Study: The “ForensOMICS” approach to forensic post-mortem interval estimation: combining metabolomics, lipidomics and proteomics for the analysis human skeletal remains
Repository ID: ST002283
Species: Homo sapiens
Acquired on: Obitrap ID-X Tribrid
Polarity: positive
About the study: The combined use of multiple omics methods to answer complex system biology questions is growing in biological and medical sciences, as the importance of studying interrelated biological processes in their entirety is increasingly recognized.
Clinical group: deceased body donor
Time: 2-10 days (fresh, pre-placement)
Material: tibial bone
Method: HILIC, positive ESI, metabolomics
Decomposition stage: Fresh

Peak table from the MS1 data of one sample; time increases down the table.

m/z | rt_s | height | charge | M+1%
201.159 | 262 | 1.1e5 | - | -
100.086 | 263 | 8.0e4 | - | -
279.069 | 264 | 3.3e5 | - | -
343.031 | 264 | 2.9e5 | - | -
278.061 | 264 | 1.6e5 | - | -
345.029 | 264 | 1.6e5 | - | -
281.067 | 264 | 1.3e5 | - | -
684.560 | 264 | 1.3e5 | - | -
115.075 | 264 | 1.3e5 | - | -
132.101 | 264 | 1.2e5 | - | -
568.733 | 264 | 1.1e5 | - | -
463.078 | 264 | 9.2e4 | - | -
280.059 | 264 | 8.7e4 | - | -
762.530 | 264 | 8.1e4 | 1 | 63
865.594 | 264 | 7.9e4 | - | -
729.590 | 264 | 7.5e4 | - | -
480.307 | 264 | 6.9e4 | - | -
479.643 | 264 | 5.6e4 | - | -
372.196 | 264 | 5.5e4 | - | -
946.150 | 264 | 5.4e4 | - | -
820.509 | 264 | 5.4e4 | - | -
627.100 | 264 | 5.3e4 | - | -
844.584 | 264 | 4.8e4 | - | -
173.460 | 264 | 2.1e5 | - | -
563.736 | 264 | 1.3e5 | - | -
800.558 | 264 | 8.8e4 | - | -
625.727 | 264 | 7.4e4 | - | -
285.155 | 266 | 8.1e4 | - | -
408.368 | 266 | 6.6e4 | - | -
469.862 | 266 | 6.4e4 | - | -
523.668 | 266 | 6.3e4 | - | -
945.649 | 266 | 6.1e4 | - | -
527.040 | 266 | 4.9e4 | - | -
726.522 | 266 | 3.2e5 | - | -
621.768 | 266 | 1.3e5 | 3 | 78
300.037 | 266 | 9.3e4 | - | -
690.995 | 266 | 6.6e4 | - | -
268.128 | 266 | 6.1e4 | - | -
748.535 | 267 | 3.8e5 | - | -
535.900 | 267 | 3.1e5 | - | -
